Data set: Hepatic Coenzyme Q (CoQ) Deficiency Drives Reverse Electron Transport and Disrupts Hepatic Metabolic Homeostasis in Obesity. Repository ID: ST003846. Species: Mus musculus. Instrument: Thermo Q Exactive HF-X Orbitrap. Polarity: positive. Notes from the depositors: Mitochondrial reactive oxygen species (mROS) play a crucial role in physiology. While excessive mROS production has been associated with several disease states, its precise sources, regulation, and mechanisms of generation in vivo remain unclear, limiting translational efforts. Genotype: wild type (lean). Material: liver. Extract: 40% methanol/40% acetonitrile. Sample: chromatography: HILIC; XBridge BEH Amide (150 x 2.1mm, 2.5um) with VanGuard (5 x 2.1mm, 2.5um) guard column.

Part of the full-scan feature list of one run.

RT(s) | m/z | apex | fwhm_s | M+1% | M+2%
246 | 202.119 | 2.4e5 | 12 | 7 | -
246 | 139.050 | 1.9e5 | 6 | - | -
246 | 269.021 | 8.2e4 | 10 | 20 | 50
246 | 210.041 | 3.7e4 | 9 | - | -
246 | 248.081 | 3.3e4 | 10 | - | -
246 | 381.977 | 3.1e4 | 10 | - | -
246 | 171.113 | 3.1e4 | 10 | - | -
246 | 276.013 | 2.9e4 | 10 | - | -
246 | 250.034 | 2.5e4 | 10 | - | -
246 | 374.048 | 2.2e4 | 10 | - | -
248 | 230.070 | 1.3e5 | 9 | - | -
248 | 252.052 | 9.7e4 | 9 | - | -
248 | 216.059 | 8.9e4 | 11 | - | -
248 | 334.055 | 7.8e4 | 10 | - | -
248 | 253.037 | 6.6e4 | 9 | - | -
248 | 258.069 | 5.8e4 | 10 | - | -
248 | 145.979 | 5.5e4 | 89 | - | -
248 | 292.044 | 5.5e4 | 10 | - | -
248 | 271.097 | 5.4e4 | 9 | - | -
248 | 252.102 | 5.1e4 | 10 | - | -
248 | 293.078 | 5.0e4 | 9 | - | -
248 | 270.062 | 4.5e4 | 10 | - | -
248 | 316.006 | 4.1e4 | 11 | - | -
248 | 282.030 | 3.7e4 | 10 | - | -
248 | 248.043 | 3.6e4 | 9 | - | -
248 | 251.068 | 3.5e4 | 10 | - | -
248 | 358.016 | 2.5e4 | 11 | - | -
248 | 275.019 | 2.4e4 | 9 | - | -
248 | 281.090 | 1.8e4 | 36 | - | -
249 | 226.144 | 1.1e5 | 6 | - | -
249 | 133.960 | 7.6e4 | 89 | - | -
249 | 265.887 | 3.7e4 | 38 | - | -
249 | 255.035 | 2.7e4 | 10 | - | -
249 | 322.023 | 2.5e4 | 14 | - | -
249 | 416.058 | 2.0e4 | 7 | - | -
250 | 131.962 | 1.6e5 | 86 | - | -
250 | 210.899 | 8.8e4 | 87 | - | -
250 | 212.897 | 8.6e4 | 86 | - | -
250 | 267.885 | 3.9e4 | 37 | - | -
250 | 88.022 | 2.7e4 | 261 | - | -
250 | 220.895 | 2.6e4 | 49 | - | -
250 | 222.893 | 2.3e4 | 51 | - | -
250 | 122.970 | 1.8e4 | 87 | - | -
252 | 326.844 | 4.2e4 | 44 | - | -
252 | 194.886 | 4.0e4 | 59 | - | -
253 | 171.077 | 1.2e5 | 9 | - | -
255 | 324.846 | 8.5e4 | 92 | - | -
255 | 240.121 | 7.3e4 | 7 | - | -
255 | 322.847 | 6.4e4 | 92 | - | -
255 | 225.207 | 5.8e4 | 100 | - | -
255 | 274.025 | 3.9e4 | 7 | - | -
255 | 180.100 | 2.5e4 | 7 | - | -
255 | 134.118 | 2.3e4 | 14 | - | -
256 | 183.044 | 5.2e4 | 6 | - | -
256 | 194.079 | 4.1e4 | 18 | - | -
256 | 168.063 | 3.7e4 | 7 | - | -
256 | 129.052 | 3.4e4 | 31 | - | -
256 | 260.053 | 3.3e4 | 9 | - | -
256 | 159.065 | 3.3e4 | 9 | - | -
256 | 85.029 | 3.2e4 | 9 | - | -
256 | 348.238 | 3.1e4 | 10 | - | -
256 | 293.102 | 1.9e4 | 7 | - | -
258 | 234.918 | 2.1e5 | 47 | - | -
258 | 244.079 | 1.8e5 | 10 | 10 | -
258 | 228.098 | 1.4e5 | 6 | - | -
258 | 271.591 | 1.3e5 | 6 | - | -
258 | 542.174 | 1.1e5 | 6 | - | -
258 | 168.946 | 1.1e5 | 47 | - | -
258 | 265.116 | 7.2e4 | 18 | - | -
258 | 274.910 | 7.2e4 | 12 | - | -
258 | 113.108 | 5.6e4 | 159 | - | -
258 | 335.125 | 4.7e4 | 25 | 22 | -
258 | 123.092 | 3.3e4 | 25 | - | -
258 | 214.032 | 3.2e4 | 10 | - | -
258 | 318.900 | 2.8e4 | 10 | - | -
258 | 340.882 | 2.7e4 | 9 | - | -
258 | 259.115 | 2.4e4 | 6 | - | -
258 | 128.071 | 2.2e4 | 10 | - | -
258 | 229.051 | 2.1e4 | 10 | - | -
258 | 100.076 | 2.1e4 | 35 | - | -
258 | 381.298 | 1.8e4 | 12 | - | -
258 | 204.087 | 1.8e4 | 11 | - | -
259 | 168.123 | 2.4e5 | 12 | 8 | -
259 | 254.071 | 2.1e5 | 13 | 11 | 50
259 | 212.149 | 1.6e5 | 28 | 10 | -
259 | 177.139 | 1.1e5 | 98 | - | -
259 | 313.143 | 8.9e4 | 40 | 18 | -
259 | 189.074 | 8.3e4 | 9 | - | -
259 | 112.087 | 8.2e4 | 9 | - | -
259 | 240.056 | 8.1e4 | 21 | - | -
259 | 152.071 | 7.8e4 | 11 | - | -
259 | 241.080 | 7.7e4 | 6 | - | -
259 | 222.112 | 7.1e4 | 11 | - | -
259 | 107.071 | 6.9e4 | 24 | - | -
259 | 192.102 | 5.8e4 | 17 | - | -
259 | 301.141 | 5.3e4 | 95 | - | -
259 | 413.266 | 5.3e4 | 11 | 31 | -
259 | 393.297 | 5.3e4 | 30 | 30 | -
259 | 165.139 | 5.3e4 | 63 | - | -
259 | 162.993 | 5.0e4 | 14 | - | -
259 | 191.154 | 4.6e4 | 40 | - | -
259 | 242.054 | 3.8e4 | 14 | - | -
259 | 330.137 | 3.6e4 | 13 | - | -
259 | 300.126 | 3.1e4 | 17 | - | -
259 | 163.075 | 2.9e4 | 193 | - | -
259 | 197.165 | 2.6e4 | 14 | - | -
259 | 130.967 | 2.4e4 | 10 | - | -
259 | 277.072 | 2.3e4 | 9 | - | -
259 | 106.087 | 2.3e4 | 24 | - | -
259 | 136.062 | 2.2e4 | 17 | - | -
259 | 171.138 | 2.2e4 | 20 | - | -
259 | 251.056 | 2.0e4 | 6 | - | -
259 | 316.188 | 2.0e4 | 11 | - | -
259 | 315.087 | 2.0e4 | 12 | - | -
259 | 206.089 | 2.0e4 | 200 | - | -
259 | 196.181 | 1.9e4 | 58 | - | -
259 | 247.227 | 1.9e4 | 53 | - | -
259 | 206.118 | 1.9e4 | 38 | - | -
259 | 136.073 | 1.8e4 | 85 | - | -
260 | 104.071 | 7.7e4 | 11 | - | -
260 | 189.031 | 5.7e4 | 7 | - | -
260 | 278.065 | 5.0e4 | 6 | - | -
260 | 172.097 | 3.1e4 | 10 | - | -
260 | 142.123 | 3.1e4 | 17 | - | -
260 | 188.092 | 3.1e4 | 7 | - | -
260 | 155.070 | 2.4e4 | 12 | - | -
260 | 281.049 | 2.3e4 | 9 | - | -
260 | 163.123 | 2.2e4 | 20 | - | -
260 | 164.991 | 2.2e4 | 52 | - | -
260 | 184.145 | 2.1e4 | 9 | - | -
260 | 213.160 | 2.0e4 | 101 | - | -
260 | 287.092 | 2.0e4 | 9 | - | -
260 | 243.134 | 2.0e4 | 6 | - | -
260 | 144.951 | 1.9e4 | 10 | - | -
260 | 114.055 | 1.8e4 | 10 | - | -
262 | 167.049 | 1.4e5 | 10 | - | -
262 | 209.979 | 1.1e5 | 4 | - | -
262 | 240.109 | 6.1e4 | 8 | - | -
262 | 288.087 | 5.1e4 | 11 | - | -
262 | 386.124 | 4.3e4 | 10 | - | -
262 | 158.154 | 4.3e4 | 42 | - | -
262 | 430.162 | 4.2e4 | 7 | - | -
262 | 111.056 | 4.0e4 | 7 | - | -
262 | 95.061 | 3.7e4 | 5 | - | -
262 | 134.097 | 1.8e4 | 47 | - | -
263 | 274.941 | 1.5e5 | 41 | - | -
263 | 359.124 | 1.3e5 | 11 | 13 | -
263 | 276.940 | 1.2e5 | 49 | - | -
263 | 178.123 | 1.1e5 | 140 | 13 | -
263 | 166.108 | 1.1e5 | 7 | - | -
263 | 244.014 | 5.6e4 | 7 | - | -
263 | 227.043 | 5.6e4 | 4 | - | -
263 | 246.095 | 3.8e4 | 5 | - | -
263 | 227.035 | 3.7e4 | 14 | - | -
263 | 311.160 | 3.0e4 | 5 | - | -
263 | 278.938 | 2.7e4 | 24 | - | -
263 | 246.013 | 2.5e4 | 5 | - | -
263 | 345.002 | 2.3e4 | 21 | - | -
263 | 143.118 | 2.2e4 | 9 | - | -
263 | 110.072 | 2.1e4 | 7 | - | -
263 | 229.034 | 1.8e4 | 13 | - | -
264 | 420.015 | 1.5e5 | 49 | - | -
264 | 157.080 | 8.6e4 | 5 | - | -
264 | 391.284 | 8.4e4 | 231 | - | -
264 | 118.063 | 7.9e4 | 5 | - | -
264 | 130.123 | 7.6e4 | 9 | - | -
264 | 118.109 | 7.4e4 | 4 | - | -
264 | 567.012 | 4.5e4 | 34 | - | -
264 | 817.041 | 3.4e4 | 15 | - | -
264 | 343.004 | 3.2e4 | 13 | - | -
264 | 122.097 | 2.7e4 | 28 | - | -
264 | 295.098 | 1.8e4 | 18 | - | -
266 | 128.026 | 1.9e5 | 7 | - | -
266 | 773.078 | 1.3e5 | 9 | - | -
266 | 545.030 | 8.3e4 | 14 | - | -
266 | 670.045 | 5.3e4 | 11 | - | -
266 | 596.546 | 4.0e4 | 6 | - | -
266 | 301.036 | 2.5e4 | 9 | - | -
267 | 523.048 | 1.7e5 | 10 | 16 | 19
267 | 309.967 | 1.7e5 | 16 | 11 | 91
267 | 126.049 | 1.1e5 | 6 | - | -
267 | 282.120 | 1.1e5 | 8 | - | -
267 | 648.063 | 5.8e4 | 10 | - | -
267 | 795.060 | 5.7e4 | 9 | - | -
267 | 328.148 | 5.5e4 | 13 | - | -
267 | 126.074 | 4.4e4 | 11 | - | -
267 | 313.963 | 3.8e4 | 17 | - | -
267 | 775.073 | 3.6e4 | 9 | - | -
267 | 80.965 | 2.0e4 | 13 | - | -
268 | 501.066 | 1.3e5 | 9 | 10 | 18
268 | 125.996 | 1.3e5 | 9 | - | -
268 | 376.051 | 1.2e5 | 9 | - | -
268 | 626.081 | 5.4e4 | 9 | - | -
268 | 118.105 | 4.6e4 | 10 | - | -
268 | 175.123 | 3.9e4 | 54 | - | -
268 | 177.139 | 3.6e4 | 6 | - | -
268 | 515.112 | 2.7e4 | 10 | - | -
268 | 246.134 | 2.2e4 | 11 | - | -
268 | 241.156 | 1.9e4 | 26 | - | -
268 | 252.036 | 1.9e4 | 8 | - | -
